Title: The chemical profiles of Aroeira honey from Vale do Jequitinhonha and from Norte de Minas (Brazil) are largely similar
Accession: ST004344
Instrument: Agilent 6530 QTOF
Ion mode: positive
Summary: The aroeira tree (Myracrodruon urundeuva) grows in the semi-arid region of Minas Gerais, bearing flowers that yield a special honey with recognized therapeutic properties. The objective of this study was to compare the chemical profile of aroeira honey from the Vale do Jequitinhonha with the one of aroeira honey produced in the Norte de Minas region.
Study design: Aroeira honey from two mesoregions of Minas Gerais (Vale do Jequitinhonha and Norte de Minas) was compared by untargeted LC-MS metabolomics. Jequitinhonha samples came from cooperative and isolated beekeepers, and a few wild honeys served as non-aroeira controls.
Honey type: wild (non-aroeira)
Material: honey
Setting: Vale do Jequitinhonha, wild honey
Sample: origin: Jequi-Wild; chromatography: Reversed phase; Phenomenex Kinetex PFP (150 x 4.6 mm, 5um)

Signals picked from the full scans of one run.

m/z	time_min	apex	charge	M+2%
112.896	2.25	1.8e4	-	-
206.886	2.25	1.5e4	-	-
114.893	2.25	8.8e3	-	-
292.845	2.25	7.2e3	-	-
336.843	2.25	4.3e3	-	-
280.819	2.25	5.3e3	-	-
162.076	2.28	2.9e4	1	-
380.096	2.29	3.0e5	1	9
202.069	2.29	5.6e3	-	-
324.130	2.30	2.3e5	1	-
364.122	2.30	1.1e5	1	-
288.108	2.30	1.4e4	1	-
175.119	2.30	5.8e3	-	-
342.141	2.30	6.7e5	1	2
306.119	2.30	1.2e5	1	-
542.148	2.30	6.3e3	1	11
480.183	2.30	4.8e3	-	-
176.092	2.30	4.4e3	-	-
110.071	2.30	4.3e3	-	-
504.193	2.31	6.4e4	1	6
319.151	2.31	4.0e4	-	-
206.102	2.31	3.4e4	1	-
300.119	2.31	8.8e3	-	-
282.109	2.31	4.8e3	1	-
188.092	2.31	4.8e3	-	-
318.129	2.32	1.8e4	-	-
238.119	2.32	6.0e3	-	-
326.143	2.33	2.1e4	1	5
312.129	2.33	8.1e3	1	-
278.124	2.33	6.0e3	-	-
116.976	2.33	5.3e3	-	-
260.113	2.33	5.0e3	-	-
106.066	2.34	6.2e3	-	-
290.123	2.34	6.0e3	-	-
149.023	2.35	2.8e4	1	-
301.141	2.35	1.7e4	-	-
265.024	2.36	1.0e4	1	-
445.086	2.36	5.9e3	-	-
242.944	2.36	4.4e3	-	-
452.116	2.36	4.3e3	1	-
251.035	2.36	4.1e3	-	-
280.996	2.36	4.0e3	-	-
266.161	2.37	1.1e5	1	2
219.018	2.37	1.4e4	-	-
385.093	2.37	1.3e4	1	-
296.134	2.37	5.9e3	-	-
526.174	2.37	5.4e3	-	-
415.055	2.37	4.3e3	-	-
280.139	2.37	4.3e3	-	-
231.098	2.37	4.1e3	-	-
338.146	2.38	3.1e4	1	4
154.134	2.38	1.6e4	1	-
348.129	2.38	1.1e4	1	-
435.058	2.38	8.7e3	1	27
922.011	2.38	8.7e3	1	-
332.145	2.38	8.5e3	-	-
270.967	2.38	7.7e3	1	42
198.123	2.38	6.9e3	-	-
471.185	2.38	5.3e3	1	-
234.991	2.38	4.6e3	-	-
234.098	2.39	1.2e5	1	2
308.134	2.39	3.9e4	-	-
363.176	2.39	3.2e4	1	-
337.172	2.39	3.1e4	-	-
252.108	2.39	1.6e4	1	-
428.177	2.39	1.4e4	1	-
481.210	2.39	7.5e3	1	-
295.011	2.39	7.2e3	-	-
174.076	2.39	7.1e3	-	-
458.186	2.39	6.1e3	-	-
157.008	2.39	5.7e3	-	-
265.050	2.39	5.3e3	-	-
160.097	2.39	5.1e3	1	-
488.197	2.39	4.9e3	-	-
451.030	2.39	4.5e3	1	34
322.150	2.39	4.3e3	-	-
200.045	2.40	3.7e4	2	-
158.997	2.40	2.4e4	-	-
174.969	2.40	1.9e4	-	-
494.199	2.40	1.6e4	1	-
143.019	2.40	1.1e4	-	-
414.161	2.40	9.9e3	-	-
145.009	2.40	8.1e3	-	-
470.187	2.40	5.6e3	-	-
102.055	2.40	5.0e3	-	-
274.091	2.40	4.9e3	-	-
187.019	2.40	4.9e3	-	-
114.948	2.40	4.9e3	-	-
170.034	2.40	4.8e3	-	-
325.072	2.40	4.5e3	-	-
290.080	2.40	4.5e3	-	-
440.176	2.40	4.1e3	-	-
130.050	2.41	6.8e4	1	-
250.093	2.41	5.9e4	1	-
232.082	2.41	1.8e4	1	-
317.097	2.41	1.1e4	-	-
397.071	2.41	5.9e3	-	-
187.079	2.41	4.6e3	-	-
220.082	2.41	4.3e3	-	-
161.029	2.41	4.3e3	-	-
203.053	2.41	2.0e5	1	-
362.098	2.41	1.3e5	2	-
277.103	2.41	8.3e4	-	-
533.155	2.41	3.3e4	2	-
370.092	2.41	3.0e4	2	-
281.071	2.41	2.9e4	2	-
443.123	2.41	2.4e4	2	-
371.100	2.41	1.2e4	-	-
541.150	2.41	1.2e4	2	-
354.109	2.41	1.1e4	2	-
321.049	2.41	6.6e3	-	-
383.112	2.41	6.5e3	-	-
709.197	2.41	6.2e3	-	-
245.073	2.41	5.8e3	-	-
452.127	2.41	5.2e3	-	-
268.102	2.41	4.8e3	-	-
337.022	2.41	4.1e3	-	-
259.093	2.42	1.5e5	1	-
295.114	2.42	3.3e4	-	-
211.071	2.42	3.1e4	1	-
524.149	2.42	9.8e3	2	-
133.061	2.42	9.8e3	-	-
174.113	2.42	9.8e3	-	-
218.066	2.42	7.9e3	-	-
451.118	2.42	5.7e3	-	-
194.045	2.42	5.0e3	-	-
614.181	2.42	5.0e3	-	-
241.078	2.43	9.1e3	-	-
270.064	2.43	4.9e3	-	-
191.039	2.44	2.4e4	-	-
216.087	2.44	1.5e4	1	-
188.092	2.45	9.5e3	1	-
457.167	2.45	7.5e3	-	-
201.007	2.45	6.1e3	-	-
458.156	2.45	5.5e3	1	-
294.119	2.45	5.4e3	-	-
104.107	2.46	2.8e5	1	-
182.035	2.46	8.5e3	-	-
347.096	2.46	2.2e5	1	3
509.148	2.46	1.6e5	1	4
248.113	2.46	3.9e4	1	-
363.070	2.46	3.0e4	1	-
176.092	2.46	2.7e4	1	-
525.123	2.46	1.8e4	1	-
266.123	2.46	1.5e4	1	-
130.086	2.46	1.4e4	1	-
278.089	2.46	1.2e4	-	-
112.076	2.46	8.4e3	-	-
353.092	2.46	8.1e3	2	-
486.182	2.46	7.7e3	-	-
329.085	2.46	7.0e3	-	-
491.137	2.46	5.4e3	-	-
274.107	2.46	4.7e3	-	-
148.059	2.46	4.1e3	-	-
272.567	2.46	4.1e3	-	-
158.081	2.46	4.1e3	-	-
291.119	2.47	4.5e4	1	3
309.130	2.47	4.4e4	1	4
273.108	2.47	3.0e4	-	-
473.127	2.47	2.1e4	1	-
123.044	2.47	1.1e4	1	-
110.975	2.47	1.1e4	-	-
170.996	2.47	9.9e3	-	-
468.171	2.47	7.9e3	1	-
635.179	2.47	5.5e3	1	-
247.084	2.47	5.3e3	-	-
186.969	2.47	4.3e3	-	-
155.027	2.47	4.1e3	-	-
115.039	2.48	1.4e4	-	-
325.114	2.48	1.3e4	-	-
223.061	2.48	1.0e4	1	-
199.060	2.48	7.7e3	-	-
165.055	2.48	6.7e3	-	-
650.248	2.48	6.5e3	-	-
135.044	2.48	6.3e3	1	-
310.131	2.48	6.2e3	1	-
307.104	2.48	6.0e3	-	-
161.066	2.48	5.3e3	-	-
107.050	2.48	4.2e3	-	-
127.039	2.49	1.1e5	1	-
433.134	2.49	5.5e4	1	-
145.050	2.49	4.6e4	1	10
253.071	2.49	2.9e4	1	-
289.092	2.49	2.3e4	1	-
246.098	2.49	2.2e4	-	-
241.071	2.49	1.7e4	-	-
282.119	2.49	1.6e4	1	-
181.050	2.49	1.1e4	-	-
225.083	2.49	9.2e3	-	-
235.060	2.49	8.8e3	1	-
193.050	2.49	8.1e3	-	-
229.071	2.49	8.1e3	-	-
151.039	2.49	7.9e3	1	-
397.113	2.49	7.0e3	1	-
739.228	2.49	6.4e3	1	-
149.060	2.49	5.5e3	-	-
163.039	2.49	5.1e3	-	-
177.055	2.49	5.1e3	-	-
137.060	2.49	4.7e3	-	-
205.053	2.49	4.5e3	-	-
